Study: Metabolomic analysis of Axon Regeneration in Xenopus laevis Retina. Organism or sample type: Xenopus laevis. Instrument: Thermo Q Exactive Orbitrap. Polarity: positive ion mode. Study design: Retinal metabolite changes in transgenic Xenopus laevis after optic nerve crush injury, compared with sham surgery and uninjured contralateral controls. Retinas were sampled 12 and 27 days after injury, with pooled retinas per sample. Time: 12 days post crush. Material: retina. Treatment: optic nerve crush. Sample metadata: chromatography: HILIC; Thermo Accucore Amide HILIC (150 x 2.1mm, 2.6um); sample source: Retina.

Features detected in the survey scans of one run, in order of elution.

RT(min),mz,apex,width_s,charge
13.29,332.3303,8.6e5,3,1
13.29,298.3097,8.3e5,3,1
13.29,263.0882,8.2e5,3,1
13.29,83.0608,7.8e5,3,1
13.29,113.1074,7.6e5,3,1
13.29,146.1173,7.4e5,3,1
13.29,304.2991,6.6e5,3,1
13.29,282.3148,6.0e5,3,1
13.29,353.1444,5.8e5,3,1
13.29,256.2992,5.5e5,3,1
13.29,102.1280,5.0e5,3,1
13.29,75.1003,4.4e5,3,-
13.29,277.1134,4.2e5,3,1
13.29,132.1017,4.0e5,3,1
13.29,331.2082,3.6e5,3,-
13.29,300.3253,3.5e5,3,1
13.29,203.1750,2.8e5,3,1
13.29,217.1042,2.6e5,3,-
13.29,167.1539,2.5e5,3,1
13.29,313.1977,2.3e5,3,1
13.29,360.3614,2.3e5,3,1
13.29,279.0832,2.2e5,3,1
13.29,103.0950,2.2e5,3,-
13.29,95.0607,2.0e5,4,-
13.29,305.1563,1.9e5,3,-
13.29,337.1454,1.8e5,3,1
13.29,296.2940,1.7e5,3,1
13.29,118.1227,1.7e5,4,-
13.29,261.1302,1.7e5,3,-
13.29,111.0918,1.5e5,4,-
13.29,371.0914,1.5e5,3,-
13.29,125.1073,1.4e5,4,-
13.29,346.3095,1.4e5,3,1
13.29,119.1179,1.3e5,3,-
13.29,116.1071,1.3e5,3,-
13.29,349.1824,1.3e5,4,-
13.29,268.2112,1.2e5,4,-
13.29,89.1158,1.2e5,3,-
13.29,155.1442,1.1e5,3,-
13.29,312.2889,1.1e5,3,1
13.29,532.3831,1.1e5,4,1
13.29,106.0458,1.1e5,3,-
13.29,215.1250,1.1e5,10,-
13.29,493.3123,1.0e5,3,1
13.29,597.3384,1.0e5,3,1
13.29,100.1123,1.0e5,3,-
13.29,537.3385,9.7e4,3,1
13.29,87.0921,9.6e4,3,-
13.29,553.3123,9.6e4,3,1
13.29,387.0861,9.4e4,3,1
13.29,127.1229,9.2e4,3,-
13.29,336.2736,9.2e4,3,-
13.29,342.3358,8.9e4,3,1
13.29,160.1329,8.8e4,3,-
13.29,251.1847,8.8e4,4,-
13.29,271.1509,8.8e4,4,1
13.29,139.1227,8.7e4,4,-
13.29,641.3646,8.2e4,3,1
13.29,101.1076,8.1e4,3,-
13.29,97.0763,8.1e4,4,-
13.29,270.2785,8.1e4,3,1
13.29,581.3646,8.0e4,3,-
13.29,318.2913,7.9e4,3,-
13.29,330.3146,7.9e4,3,-
13.29,318.2783,7.7e4,3,1
13.29,81.0452,7.6e4,3,-
13.31,144.9819,7.2e5,4,-
13.31,146.9800,4.0e5,4,-
13.31,104.1053,8.9e4,6,-
13.36,79.9902,3.6e5,6,-
13.36,87.0921,2.3e5,4,-
13.36,115.1231,1.3e5,4,-
13.39,83.0609,6.4e5,6,1
13.39,75.1004,3.4e5,3,-
13.39,87.1002,1.9e5,4,-
13.39,95.0607,1.4e5,6,-
13.41,144.9819,9.8e5,3,1
13.46,83.0608,1.5e5,4,-
13.60,86.0969,1.0e6,5,-
13.60,144.9820,1.0e6,4,1
13.60,146.1175,9.0e5,4,1
13.60,263.0885,8.8e5,8,1
13.60,273.1668,7.0e5,4,1
13.60,102.0916,6.9e5,5,-
13.60,332.3306,6.8e5,8,1
13.60,298.3101,5.9e5,4,1
13.60,132.1019,5.5e5,4,1
13.60,304.2994,4.2e5,4,1
13.60,282.3152,4.1e5,4,1
13.60,277.1137,4.0e5,7,1
13.60,256.2995,3.8e5,4,1
13.60,167.1541,2.7e5,4,1
13.60,217.1044,2.5e5,4,1
13.60,300.3257,2.4e5,4,-
13.60,279.0839,2.0e5,7,1
13.60,118.1228,1.7e5,4,-
13.60,313.1979,1.6e5,8,1
13.60,296.2944,1.5e5,4,1
13.60,119.1181,1.4e5,4,-
13.60,371.0916,1.3e5,8,1
13.60,155.1444,1.2e5,4,-
13.60,261.1305,1.2e5,7,-
13.60,116.1072,1.2e5,4,-
13.60,346.3099,1.0e5,4,-
13.60,127.1230,1.0e5,4,-
13.60,160.1331,9.6e4,4,-
13.60,312.2892,8.2e4,4,-
13.60,278.0667,8.0e4,4,2
13.62,353.1446,5.7e5,8,1
13.62,196.2057,4.3e5,9,1
13.62,576.4094,3.4e5,10,1
13.62,620.4355,3.2e5,10,1
13.62,331.2084,2.9e5,7,1
13.62,532.3832,2.8e5,15,1
13.62,664.4616,2.3e5,10,1
13.62,388.2532,2.3e5,9,1
13.62,344.2272,2.3e5,9,1
13.62,349.1826,2.2e5,6,1
13.62,393.2086,2.1e5,6,1
13.62,326.2529,2.1e5,15,1
13.62,474.2910,1.9e5,6,1
13.62,432.2795,1.8e5,8,1
13.62,300.2011,1.8e5,9,1
13.62,305.1565,1.7e5,7,1
13.62,488.3571,1.6e5,10,1
13.62,708.4878,1.6e5,10,1
13.62,437.2348,1.5e5,6,1
13.62,460.2753,1.5e5,8,1
13.62,153.1384,1.4e5,8,-
13.62,476.3056,1.3e5,9,1
13.62,581.3647,1.1e5,6,1
13.62,537.3387,1.1e5,7,1
13.62,625.3909,9.8e4,6,1
13.62,493.3125,9.0e4,12,1
13.62,481.2609,8.4e4,6,1
13.62,372.2584,7.8e4,10,1
13.62,416.2845,7.8e4,6,1
13.62,752.5141,7.6e4,9,-
13.67,88.1126,1.2e6,3,1
13.67,113.1075,9.4e5,8,1
13.67,102.1281,6.6e5,5,-
13.67,105.0426,5.2e5,5,1
13.67,296.2428,4.8e5,3,1
13.67,240.1802,3.8e5,4,1
13.67,182.1901,3.7e5,15,-
13.67,83.0609,3.6e5,4,1
13.67,130.1590,3.4e5,9,1
13.67,203.1753,3.0e5,3,1
13.67,308.2425,2.5e5,9,1
13.67,87.1003,2.3e5,3,-
13.67,336.2739,2.1e5,4,1
13.67,193.1334,1.9e5,4,1
13.67,360.3617,1.8e5,9,1
13.67,251.1850,1.8e5,3,1
13.67,557.1784,1.7e5,8,1
13.67,284.2062,1.7e5,8,1
13.67,114.1279,1.6e5,9,1
13.67,268.2114,1.5e5,8,1
13.67,100.1124,1.5e5,5,-
13.67,354.2843,1.4e5,9,1
13.67,337.1459,1.4e5,8,1
13.67,103.0951,1.4e5,3,-
13.67,350.1663,1.3e5,3,1
13.67,328.2323,1.3e5,8,1
13.67,602.2362,1.2e5,5,1
13.67,256.1749,1.2e5,9,1
13.67,215.1252,1.2e5,3,-
13.67,79.9903,1.1e5,4,-
13.67,97.0764,1.0e5,4,-
13.67,95.0608,9.8e4,3,-
13.67,250.2010,9.7e4,4,-
13.67,322.1350,9.6e4,3,-
13.67,630.2677,9.5e4,4,1
13.67,212.1490,9.5e4,8,-
13.67,387.0864,9.4e4,8,1
13.67,123.0792,8.9e4,4,-
13.67,81.0453,8.6e4,4,-
13.67,277.0773,8.1e4,3,-
13.67,391.1927,7.8e4,7,1
13.80,144.9820,1.1e6,7,1
13.80,104.1055,1.4e5,4,-
13.87,263.0887,1.4e6,4,1
13.87,113.1076,1.4e6,4,1
13.87,273.1670,1.4e6,4,1
13.87,324.1509,1.3e6,4,1
13.87,332.3308,1.1e6,4,1
13.87,132.1019,1.1e6,4,1
13.87,298.3102,1.0e6,4,1
13.87,353.1450,8.6e5,4,1
13.87,304.2996,7.7e5,4,1
13.87,282.3153,7.5e5,4,1
13.87,256.2996,6.7e5,4,1
13.87,277.1139,6.5e5,4,1
13.87,331.2088,5.7e5,4,1
13.87,217.1046,4.9e5,4,1
13.87,203.1753,4.8e5,4,1
13.87,300.3258,4.3e5,4,1
13.87,167.1542,4.0e5,4,1
13.87,125.1075,3.9e5,4,1
13.87,313.1982,3.3e5,4,1
